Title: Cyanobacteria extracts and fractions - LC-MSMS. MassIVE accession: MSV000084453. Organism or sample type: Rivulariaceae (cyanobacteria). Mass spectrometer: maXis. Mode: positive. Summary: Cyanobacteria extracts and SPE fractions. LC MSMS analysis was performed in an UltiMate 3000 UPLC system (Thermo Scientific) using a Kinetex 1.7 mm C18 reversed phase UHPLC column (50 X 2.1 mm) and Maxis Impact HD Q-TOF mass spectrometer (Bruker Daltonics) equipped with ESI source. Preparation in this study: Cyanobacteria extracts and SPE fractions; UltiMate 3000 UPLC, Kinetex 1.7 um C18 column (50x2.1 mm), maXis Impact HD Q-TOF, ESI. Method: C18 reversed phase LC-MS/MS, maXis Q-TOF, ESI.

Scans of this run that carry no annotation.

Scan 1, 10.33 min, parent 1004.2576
299.0486=328 / 300.0493=240 / 301.0457=219 / 355.0606=999 / 356.0613=813
357.0590=936 / 358.0583=251 / 359.0203=325 / 360.0191=210 / 361.0173=238
371.0928=454 / 372.0930=327 / 373.0920=358 / 429.0836=238 / 430.0820=317
431.0811=345 / 447.1136=205 / 1004.2490=529

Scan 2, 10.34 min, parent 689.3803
142.9125=279 / 621.3914=999 / 622.3945=397 / 623.3923=115 / 624.3982=28
686.4423=61

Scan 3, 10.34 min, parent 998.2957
223.0455=163 / 239.0791=86 / 284.9975=104 / 299.0489=326 / 300.0491=84
341.0077=86 / 355.0610=999 / 356.0603=337 / 357.0598=183 / 359.0188=332
360.0213=102 / 371.0932=514 / 372.0929=187 / 373.0887=127 / 429.0827=363
430.0832=156 / 445.1140=179 / 503.1015=92

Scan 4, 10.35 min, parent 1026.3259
355.0634=187 / 357.0574=123 / 433.0757=160 / 467.0971=181 / 507.0901=216
508.0921=101 / 541.1154=999 / 542.1144=400 / 543.1226=270 / 544.1132=140
615.1373=200 / 616.1361=186 / 617.1346=127 / 689.1567=158 / 690.1616=100
1022.2281=458 / 1023.2273=692 / 1024.2285=552

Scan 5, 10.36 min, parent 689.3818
142.9124=254 / 621.3928=999 / 622.3941=397 / 623.3976=100 / 624.4018=30
655.3629=21 / 686.4423=36

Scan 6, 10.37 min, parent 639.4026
142.9118=51 / 299.0543=12 / 497.4690=10 / 559.4476=23 / 560.4503=10
636.4106=54 / 637.1448=10 / 637.3713=29 / 637.4208=29 / 637.5195=12
639.4039=999

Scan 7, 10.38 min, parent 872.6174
173.1294=30 / 185.1071=10 / 214.1362=19 / 243.1611=20 / 281.0418=9
301.0480=10 / 356.0559=11 / 621.3920=30 / 622.3981=16 / 623.3959=10
635.4077=13 / 639.4049=24 / 706.3744=10 / 741.4340=19 / 869.2347=19
870.1360=10 / 870.2206=24 / 872.6185=999

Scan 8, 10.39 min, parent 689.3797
142.9127=265 / 621.3936=999 / 622.3964=404 / 623.3986=129 / 624.4081=24
655.3525=21 / 686.4365=61 / 687.4467=20

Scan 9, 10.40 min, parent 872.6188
99.0485=11 / 117.0611=13 / 173.1310=47 / 185.1098=14 / 214.1383=19
231.1769=21 / 621.3927=20 / 622.3954=12 / 639.4013=32 / 640.4012=12
657.3845=13 / 669.3692=11 / 671.3770=11 / 741.4355=12 / 869.2308=33
870.2242=16 / 870.6417=13 / 872.6163=999

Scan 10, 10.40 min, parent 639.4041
90.9462=9 / 142.9136=36 / 355.0598=16 / 437.1926=9 / 559.4475=13
581.5283=8 / 636.1412=19 / 636.4028=27 / 637.4058=26 / 637.5455=8
639.4025=999

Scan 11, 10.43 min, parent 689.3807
142.9124=347 / 149.0195=28 / 357.0569=35 / 359.0191=22 / 360.0247=35
361.0209=29 / 429.0837=30 / 431.0776=31 / 621.3912=999 / 622.3965=390
623.3985=124 / 624.3997=42 / 685.4347=23 / 686.4370=65 / 687.3785=20
687.4444=44

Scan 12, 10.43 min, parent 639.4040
142.9133=20 / 226.9377=9 / 284.9949=7 / 559.4449=10 / 560.4646=7
561.4015=6 / 569.4885=7 / 571.4909=8 / 636.4109=28 / 636.5313=7
637.1312=9 / 637.2993=8 / 637.4182=21 / 637.5453=32 / 639.4028=999

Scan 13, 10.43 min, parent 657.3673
80.9129=92 / 82.9097=25 / 125.9083=137 / 126.9154=48 / 142.9125=999
144.9094=82 / 160.9240=58 / 541.4330=35 / 557.4238=21 / 588.5388=34
619.3645=28 / 621.3917=327 / 622.3953=120 / 623.3943=30 / 654.4220=43
655.3517=703 / 655.4483=30 / 657.3662=984

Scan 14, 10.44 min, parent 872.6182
115.0831=7 / 117.0606=9 / 173.1300=27 / 185.1137=17 / 214.1365=13
231.1770=9 / 243.1581=9 / 355.0596=8 / 621.3956=9 / 639.4039=26
640.4102=7 / 656.3530=8 / 657.3645=7 / 671.3902=7 / 869.2268=7
870.2302=11 / 870.6356=12 / 872.6169=999

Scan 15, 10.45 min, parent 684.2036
149.0198=175 / 167.0317=170 / 221.0660=329 / 225.0251=339 / 239.0784=426
284.9947=219 / 299.0481=319 / 341.0066=303 / 342.0080=142 / 355.0603=695
356.0607=192 / 359.0189=999 / 360.0184=322 / 361.0171=187 / 429.0817=901
430.0836=280 / 431.0810=183 / 621.3915=156

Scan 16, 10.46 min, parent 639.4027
142.9143=36 / 437.1841=8 / 559.4452=17 / 560.4390=8 / 636.4103=54
637.3442=8 / 637.4116=16 / 637.5497=17 / 639.4034=999

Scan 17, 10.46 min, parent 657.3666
80.9129=100 / 125.9075=132 / 126.9157=29 / 142.9125=999 / 144.9102=55
160.9247=111 / 537.4631=38 / 621.3936=513 / 622.3989=225 / 623.3972=72
654.4218=114 / 655.3527=568 / 657.3671=996

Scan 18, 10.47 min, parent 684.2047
149.0193=197 / 167.0328=187 / 221.0667=211 / 225.0252=343 / 239.0780=431
284.9957=231 / 299.0499=266 / 341.0079=348 / 342.0087=117 / 355.0599=552
356.0615=212 / 357.0576=119 / 359.0188=999 / 360.0204=313 / 361.0186=167
429.0827=571 / 430.0840=251 / 431.0807=141

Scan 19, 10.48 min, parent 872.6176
115.0813=7 / 173.1309=28 / 185.1120=21 / 214.1373=7 / 231.1837=7
243.1571=7 / 272.1826=6 / 355.0621=9 / 429.2762=7 / 621.3934=8
639.4045=21 / 640.3991=14 / 669.3719=8 / 739.4005=9 / 869.2219=19
870.1481=6 / 870.6288=12 / 872.6168=999

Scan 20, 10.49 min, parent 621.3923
142.9127=685 / 144.9082=36 / 248.9683=16 / 289.9278=20 / 290.9161=21
393.9626=55 / 415.9691=44 / 455.9804=46 / 457.9724=25 / 475.9880=31
477.9842=71 / 540.0029=259 / 541.0035=25 / 558.0125=39 / 559.0173=15
561.3896=27 / 619.4133=35 / 621.3915=999

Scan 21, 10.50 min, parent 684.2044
149.0192=189 / 167.0322=178 / 221.0659=228 / 225.0249=332 / 239.0786=419
281.0379=111 / 284.9960=181 / 299.0492=260 / 341.0083=354 / 342.0078=124
355.0611=671 / 356.0616=206 / 359.0192=999 / 360.0192=318 / 361.0178=168
429.0821=657 / 430.0823=276 / 431.0804=168

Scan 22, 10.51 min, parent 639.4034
121.0719=5 / 142.9124=18 / 158.9413=6 / 243.9204=6 / 311.2823=5
559.4486=6 / 569.4915=6 / 636.4169=42 / 637.4100=21 / 639.4041=999

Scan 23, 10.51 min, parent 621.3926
142.9127=642 / 144.9081=26 / 351.9534=21 / 393.9615=60 / 395.9579=25
413.9630=42 / 455.9843=40 / 457.9773=25 / 475.9944=64 / 477.9857=92
519.9951=20 / 540.0031=272 / 541.0097=41 / 558.0156=100 / 559.0202=20
561.3939=31 / 619.4359=47 / 621.3923=999

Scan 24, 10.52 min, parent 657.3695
80.9118=44 / 82.9112=42 / 125.9073=31 / 142.9126=999 / 144.9090=34
160.9231=25 / 237.0610=26 / 537.4594=41 / 541.4379=23 / 621.3915=440
622.3989=164 / 623.3917=51 / 654.4224=59 / 655.3539=99 / 657.3685=816

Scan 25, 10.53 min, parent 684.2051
149.0197=214 / 167.0322=202 / 221.0665=229 / 225.0251=365 / 239.0780=427
284.9965=197 / 299.0489=267 / 341.0074=396 / 342.0079=112 / 355.0609=626
356.0609=206 / 357.0582=117 / 359.0195=999 / 360.0205=328 / 361.0175=185
429.0822=612 / 430.0833=251 / 431.0803=144

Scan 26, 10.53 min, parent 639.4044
142.9139=54 / 437.2084=6 / 559.4413=10 / 560.4470=15 / 636.1571=6
636.4133=33 / 637.1506=8 / 637.3566=7 / 637.4064=11 / 637.5386=12
639.4041=999

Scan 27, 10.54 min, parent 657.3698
80.9125=48 / 142.9121=999 / 144.9090=20 / 160.9259=66 / 237.0658=27
537.4618=26 / 541.4407=29 / 621.3948=347 / 622.3883=97 / 623.3932=40
654.4281=75 / 654.5418=23 / 655.3613=45 / 655.4264=32 / 655.5660=30
657.3688=701

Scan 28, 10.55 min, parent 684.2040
73.0106=118 / 149.0196=197 / 167.0320=183 / 221.0659=233 / 225.0251=349
239.0777=428 / 284.9962=180 / 299.0485=233 / 341.0071=308 / 355.0598=538
356.0616=185 / 357.0573=110 / 359.0195=999 / 360.0201=305 / 361.0180=184
429.0818=545 / 430.0837=248 / 431.0818=153

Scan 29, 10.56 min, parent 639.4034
142.9127=25 / 164.8999=9 / 226.9320=8 / 239.0744=8 / 559.4525=8
636.4099=41 / 636.5203=7 / 637.4049=25 / 637.5391=20 / 639.4021=999

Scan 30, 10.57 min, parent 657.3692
80.9125=82 / 90.9421=27 / 142.9129=999 / 144.9087=59 / 164.8961=21
537.4639=45 / 541.4359=23 / 621.3918=374 / 622.4002=136 / 623.4003=34
654.4274=98 / 655.3488=64 / 655.4213=31 / 655.5420=32 / 657.3704=616
